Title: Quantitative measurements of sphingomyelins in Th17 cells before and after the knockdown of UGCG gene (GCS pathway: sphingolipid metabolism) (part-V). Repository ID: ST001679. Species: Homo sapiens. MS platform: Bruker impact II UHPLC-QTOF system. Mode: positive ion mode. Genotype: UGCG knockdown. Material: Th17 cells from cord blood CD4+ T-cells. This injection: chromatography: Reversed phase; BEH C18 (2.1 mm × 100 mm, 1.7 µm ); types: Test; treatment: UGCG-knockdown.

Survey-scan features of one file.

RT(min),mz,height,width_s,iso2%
4.66,565.398,1.1e3,5,-
4.66,343.317,1.1e3,7,-
4.66,381.272,1.0e3,5,-
4.66,573.412,9.4e2,6,-
4.66,421.173,7.4e2,4,-
4.67,750.558,1.8e3,5,-
4.67,365.300,1.3e3,6,-
4.67,816.564,1.0e3,10,-
4.68,564.398,1.6e3,5,-
4.68,414.300,1.0e3,13,-
4.69,359.199,8.6e2,4,-
4.69,571.379,7.5e2,9,-
4.70,513.412,1.9e3,8,-
4.70,242.923,1.1e3,71,-
4.70,551.398,1.0e3,6,-
4.70,310.910,9.0e2,44,-
4.70,817.066,8.4e2,9,-
4.70,749.545,7.6e2,16,-
4.70,752.579,7.6e2,4,-
4.70,553.403,3.4e3,7,12
4.70,794.551,9.9e2,8,-
4.70,573.363,8.9e2,4,-
4.70,276.193,8.5e2,46,-
4.71,570.380,1.8e3,8,-
4.71,270.240,1.0e3,5,-
4.71,240.964,9.4e2,67,-
4.71,363.073,9.0e2,71,-
4.72,493.345,3.8e3,4,-
4.72,528.469,1.4e3,5,-
4.72,327.249,1.1e3,3,-
4.72,611.403,1.1e3,5,-
4.72,532.339,8.4e2,6,-
4.73,403.374,2.5e3,7,-
4.73,772.538,1.4e3,9,-
4.73,1159.669,9.6e2,4,-
4.73,795.052,9.4e2,7,-
4.73,455.309,8.9e2,10,-
4.74,569.377,4.4e3,8,-
4.74,471.283,1.8e3,9,-
4.74,294.936,1.1e3,101,-
4.75,722.526,1.9e3,4,-
4.75,433.328,1.3e3,12,-
4.75,425.244,8.8e2,4,-
4.75,552.192,4.7e3,5,43
4.75,371.098,2.0e3,6,22
4.76,612.159,4.1e3,5,42
4.76,797.155,1.5e3,4,82
4.76,519.340,1.1e3,7,-
4.76,529.385,8.7e2,6,-
4.77,464.427,2.9e3,5,-
4.77,750.524,1.2e3,10,-
4.77,447.401,1.2e3,5,-
4.78,688.426,2.1e3,6,22
4.78,682.578,1.2e3,6,-
4.78,517.341,8.8e2,4,-
4.79,226.949,1.5e3,109,-
4.79,672.452,1.3e3,6,-
4.80,522.468,7.7e2,6,-
4.80,385.342,7.5e2,16,-
4.81,592.488,8.9e2,6,-
4.81,698.468,1.1e3,9,-
4.81,751.527,8.2e2,9,-
4.82,613.418,4.8e3,5,18
4.82,597.444,1.1e3,6,-
4.82,729.013,1.0e3,7,-
4.82,467.381,1.0e3,5,-
4.83,507.322,6.0e3,5,-
4.83,420.401,2.4e3,5,-
4.84,291.016,1.2e3,77,-
4.84,483.355,9.8e2,7,-
4.84,462.424,8.8e2,5,-
4.85,273.006,1.4e3,72,-
4.86,441.294,1.8e3,5,-
4.86,461.416,1.5e3,5,-
4.86,458.271,1.4e3,6,-
4.86,706.498,1.3e3,12,-
4.86,745.580,1.7e3,7,-
4.86,579.377,1.3e3,5,-
4.87,490.229,1.4e3,4,-
4.87,478.442,1.3e3,6,-
4.87,952.684,8.6e2,5,-
4.88,776.574,3.3e3,10,-
4.88,714.442,1.5e3,10,-
4.88,302.284,8.2e2,30,-
4.88,740.618,8.1e2,6,-
4.88,534.407,7.6e2,4,-
4.89,774.559,2.5e3,8,-
4.89,550.382,1.1e3,4,-
4.89,376.374,7.4e2,4,-
4.90,381.332,1.1e3,8,-
4.91,359.349,2.1e3,4,-
4.91,553.403,1.8e3,4,-
4.91,648.454,1.1e3,12,-
4.91,684.485,9.0e2,7,-
4.91,580.510,8.8e2,6,-
4.91,581.392,7.6e2,22,-
4.92,724.487,9.5e2,10,-
4.92,703.385,1.2e3,4,-
4.93,750.558,1.5e3,5,-
4.93,740.457,1.2e3,10,-
4.93,662.464,8.5e2,11,-
4.94,662.472,8.9e2,5,-
4.95,608.425,1.1e3,6,-
4.95,647.784,1.0e3,5,-
4.96,722.525,1.2e3,4,-
4.97,483.448,1.1e3,4,-
4.97,633.108,1.0e3,7,-
4.97,505.430,8.3e2,4,-
4.97,521.403,8.0e2,4,-
4.97,673.523,7.6e2,12,-
4.97,822.616,1.3e3,5,-
4.99,618.435,1.2e3,7,-
5.00,301.138,3.0e3,137,-
5.00,536.485,2.1e3,7,-
5.00,474.309,7.4e2,6,-
5.01,1231.726,1.7e3,5,43
5.01,896.618,9.9e2,6,-
5.01,604.091,9.0e2,6,-
5.01,436.354,8.9e2,4,-
5.01,631.454,8.2e2,7,-
5.02,728.518,5.1e3,14,-
5.02,440.295,1.4e3,4,-
5.02,777.589,1.0e3,5,-
5.02,618.767,9.7e2,7,-
5.02,1210.797,8.3e2,5,-
5.03,465.330,2.4e3,5,-
5.03,427.375,2.2e3,4,-
5.03,456.269,1.7e3,5,-
5.03,480.235,8.6e2,4,-
5.03,593.393,3.2e3,6,-
5.03,449.355,1.4e3,7,-
5.03,603.757,1.0e3,7,-
5.03,577.416,9.4e2,8,-
5.03,450.356,8.2e2,8,-
5.04,383.328,3.3e3,7,-
5.04,729.521,2.2e3,13,-
5.04,664.486,1.7e3,6,24
5.04,589.082,1.1e3,6,-
5.04,638.553,9.4e2,7,-
5.05,397.412,2.9e3,5,-
5.05,595.408,2.2e3,6,29
5.05,435.366,1.4e3,4,-
5.06,874.605,1.1e3,6,-
5.06,485.335,9.2e2,4,-
5.06,695.150,8.3e2,9,-
5.06,574.741,8.2e2,8,-
5.06,419.393,7.9e2,4,-
5.07,307.031,2.0e3,3,-
5.07,717.400,1.7e3,5,-
5.07,231.889,1.6e3,98,-
5.07,609.441,9.0e2,7,-
5.08,716.225,1.5e3,4,53
5.08,852.593,1.4e3,8,-
5.08,680.809,1.1e3,8,-
5.08,447.265,3.4e3,5,51
5.08,521.452,7.9e2,13,-
5.08,505.392,7.9e2,3,-
5.08,679.445,7.4e2,3,-
5.09,469.325,5.1e3,5,9
5.09,636.492,1.9e3,5,-
5.09,593.154,1.0e3,3,-
5.09,547.467,8.5e2,17,-
5.10,550.291,2.2e3,5,57
5.10,719.564,1.3e3,6,-
5.10,307.187,1.1e3,5,-
5.10,306.035,9.0e2,65,-
5.11,814.593,1.7e3,5,-
5.11,587.428,1.0e3,4,-
5.11,574.406,9.4e2,9,-
5.12,594.526,2.6e3,6,-
5.12,666.468,8.0e2,13,-
5.12,853.597,7.8e2,9,-
5.13,641.449,1.3e3,6,-
5.13,830.579,1.7e3,9,-
5.13,680.474,1.1e3,8,-
5.13,706.534,7.9e2,8,-
5.14,425.360,2.5e3,14,-
5.14,690.501,1.4e3,12,-
5.14,414.427,1.0e3,5,-
5.14,256.903,8.9e2,110,-
5.14,281.208,8.7e2,12,-
5.15,252.907,2.7e3,132,-
5.15,750.559,2.1e3,4,-
5.15,464.318,1.3e3,12,-
5.15,665.799,9.2e2,10,-
5.15,706.498,7.8e2,8,-
5.16,717.549,9.7e2,6,-
5.16,229.132,7.5e2,36,-
5.17,686.179,5.3e3,5,49
5.17,809.070,1.7e3,6,-
5.17,229.891,1.6e3,98,-
5.17,716.518,1.5e3,6,-
5.17,565.415,1.0e3,4,-
5.17,499.313,1.0e3,11,-
5.17,805.608,1.0e3,7,-
5.17,651.124,9.4e2,9,-
5.18,463.315,4.4e3,11,-
5.18,257.245,1.6e3,4,-
5.18,778.586,9.2e2,15,-
5.18,659.479,8.3e2,15,-
5.18,426.363,7.9e2,14,-
5.18,314.126,7.8e2,24,-
5.18,521.358,5.4e3,5,14
5.18,479.367,2.4e3,4,-
5.18,786.555,1.7e3,9,-
5.18,439.376,1.3e3,8,-
5.18,803.658,8.9e2,6,-
5.18,500.428,8.7e2,5,-
5.19,505.383,2.3e3,5,-
5.19,573.483,9.3e2,12,-
5.19,639.449,8.4e2,5,-
5.20,871.174,1.1e3,5,92
5.20,662.507,1.0e3,10,-
5.20,688.519,7.4e2,20,-
5.21,521.377,5.6e3,3,-
5.21,383.348,1.1e3,5,-
5.21,421.305,8.2e2,8,-
5.22,340.355,2.5e3,5,-
5.22,652.568,2.1e3,6,-
5.22,764.541,1.7e3,9,-
5.22,636.782,1.2e3,7,-
5.22,355.280,7.8e2,4,-
5.23,801.641,7.4e2,8,-
5.24,713.524,1.1e3,24,-
5.24,626.211,4.4e3,4,48
5.24,659.424,9.4e2,7,-
5.24,621.773,8.8e2,14,-
5.24,547.373,7.5e2,7,-
5.25,536.403,1.2e3,5,-
5.25,923.642,8.1e2,9,-
5.25,762.559,8.0e2,6,-
5.26,254.905,2.6e3,130,-
5.27,750.560,3.4e3,4,16
5.28,754.533,4.5e3,6,-
5.28,924.143,8.3e2,9,-
5.28,246.874,7.5e2,21,-
5.29,776.575,4.1e3,7,-
5.29,742.528,1.6e3,9,-
5.29,622.107,7.7e2,9,-
5.29,780.548,4.0e3,13,-
5.29,586.358,1.4e3,5,-
5.29,784.445,1.3e3,5,-
5.29,901.629,1.3e3,9,-
5.29,663.451,1.2e3,15,-
5.29,720.515,1.1e3,9,-
5.30,836.458,4.6e3,5,11
5.30,1194.802,4.5e3,4,44
5.30,852.432,3.4e3,5,24
5.30,769.476,1.7e3,3,-
5.30,380.331,1.1e3,8,-
5.30,565.469,9.1e2,6,-
5.31,740.424,3.0e3,4,55
5.31,589.457,1.3e3,4,-
5.31,710.610,1.2e3,7,-
5.31,239.886,1.0e3,39,-
5.31,1199.759,9.5e2,5,57
5.31,290.054,9.5e2,85,-
5.31,587.359,8.6e2,8,-
5.31,606.423,7.5e2,3,-
5.32,585.354,4.2e3,5,-
5.32,564.425,1.5e3,4,-
5.32,593.325,8.2e2,3,-
5.32,449.336,7.8e2,9,-
5.33,766.439,4.9e3,10,-
5.33,697.521,4.2e3,4,-
5.33,768.440,2.8e3,10,-
5.33,745.478,1.0e3,9,-
5.33,721.017,8.9e2,8,-
5.34,713.494,2.8e3,4,-
5.34,811.469,8.9e2,17,-
5.35,879.616,1.4e3,8,-
5.35,862.618,9.9e2,5,-
5.36,806.564,3.7e3,5,-
5.36,521.337,3.6e3,5,45
5.36,698.501,1.2e3,3,-
5.36,427.389,9.0e2,4,-
5.37,773.612,1.7e3,6,-
5.37,676.491,7.9e2,7,-
5.38,804.604,2.1e3,6,-
5.38,421.283,1.1e3,5,-
5.38,524.340,1.0e3,3,-
5.39,537.531,1.4e3,5,-
5.39,428.386,1.3e3,5,-
5.39,858.605,7.9e2,8,-
5.39,834.426,7.8e2,8,-
5.39,723.534,7.6e2,4,-
5.40,862.473,4.1e3,10,17
5.40,878.447,3.0e3,10,26
5.40,485.299,2.9e3,7,-
5.40,562.563,2.4e3,4,-
5.40,802.591,2.3e3,7,-
5.40,712.487,1.5e3,5,-
5.40,564.247,5.0e3,4,31
5.40,795.492,2.1e3,8,-
5.40,769.443,1.4e3,5,-
5.40,857.603,1.4e3,8,-
5.40,621.426,1.1e3,9,-
5.41,767.442,2.5e3,9,-
5.41,810.462,1.5e3,9,-
5.42,792.456,4.3e3,11,-
5.42,738.502,3.2e3,6,-
5.42,915.757,1.5e3,4,-
5.42,795.459,9.8e2,10,-
5.42,661.469,8.2e2,20,-
5.43,933.767,4.3e3,4,23
5.43,820.504,2.6e3,13,-
5.43,995.687,1.7e3,4,58
5.43,623.441,8.7e2,5,-
5.43,442.400,7.5e2,14,-
5.43,509.360,7.5e2,4,-
5.44,888.489,2.7e3,9,-
5.44,904.462,1.9e3,12,-
5.44,818.471,1.6e3,11,-
5.44,879.737,1.4e3,4,-
5.44,759.555,1.2e3,15,-
5.44,524.348,7.7e2,5,-
5.44,778.589,7.5e2,4,-
5.44,521.416,7.4e2,5,-
5.45,599.499,5.3e3,4,-
5.45,636.455,2.6e3,5,17
5.45,599.546,1.5e3,6,-
5.45,704.828,1.0e3,5,-
5.45,859.523,9.6e2,4,-
5.45,579.427,8.8e2,5,-
5.45,655.466,8.1e2,5,-
5.45,885.542,2.1e3,4,-
5.45,681.483,1.5e3,8,-
5.45,907.523,1.4e3,4,-
5.45,289.020,1.2e3,55,-
5.45,836.092,1.1e3,7,-
5.45,846.520,1.0e3,16,-
5.45,737.575,9.7e2,6,-
5.45,645.470,8.6e2,7,-
5.45,565.417,8.0e2,11,-
5.45,527.431,8.0e2,93,-
5.45,881.508,7.7e2,3,-
5.46,407.326,2.2e3,4,-
5.46,523.468,1.7e3,4,-
5.46,779.534,1.5e3,8,-
5.46,581.393,1.5e3,11,-
5.46,365.317,1.3e3,6,-
5.46,263.098,1.1e3,21,-
5.46,905.466,9.8e2,12,-
5.46,488.292,9.1e2,4,-
5.46,684.453,8.9e2,4,-
5.46,476.303,8.8e2,23,-
5.46,930.475,8.4e2,9,-
5.47,794.496,4.6e3,15,-
5.47,808.565,4.3e3,6,-
5.47,764.518,3.1e3,9,-
5.47,631.460,1.0e3,17,-
5.47,580.487,8.2e2,5,-
5.48,317.112,2.4e3,96,-
5.48,831.494,1.4e3,4,-
5.48,710.469,1.4e3,5,-
5.48,388.251,8.4e2,48,-
5.49,810.560,1.6e3,8,-
5.49,857.509,1.4e3,6,-
5.49,689.818,1.1e3,6,-
5.49,914.504,1.0e3,13,-
5.49,289.254,8.6e2,25,-
5.50,778.531,2.6e3,9,-
5.50,387.212,8.9e2,23,-
5.50,605.450,8.4e2,11,-
5.50,427.375,1.0e3,7,-
5.50,579.415,9.6e2,32,-
5.50,623.450,8.8e2,12,-
5.50,382.365,7.4e2,3,-
5.51,723.536,1.3e3,5,-
5.51,623.455,1.1e3,5,-
5.51,675.142,1.0e3,9,-
5.51,791.244,1.0e3,3,-
5.52,494.562,3.5e3,5,-
5.52,813.576,1.2e3,10,-
5.52,844.485,9.7e2,13,-
5.53,790.243,1.1e3,4,-
5.54,677.554,4.8e3,5,14
5.54,791.562,1.0e3,10,-
5.54,270.313,8.6e2,46,-
5.54,521.326,7.4e2,20,-
5.56,660.191,8.2e2,3,-
5.56,601.442,1.2e3,6,-
5.56,736.578,1.1e3,6,-
5.56,730.475,1.1e3,4,-
5.56,844.595,9.4e2,7,-
5.57,601.514,5.0e3,10,-
5.57,832.580,2.6e3,5,-
5.57,307.031,2.3e3,16,-
5.57,523.468,2.1e3,4,-
5.57,660.470,1.2e3,7,-
5.58,822.581,1.1e3,15,-
5.58,756.490,1.0e3,8,-
5.58,578.260,8.4e2,3,-
5.58,325.317,7.5e2,13,-
5.59,657.500,2.9e3,4,-
5.59,658.504,2.2e3,7,-
5.59,579.484,2.1e3,6,-
5.59,576.262,1.6e3,4,-
5.59,495.305,1.0e3,4,-
5.59,241.885,9.8e2,61,-
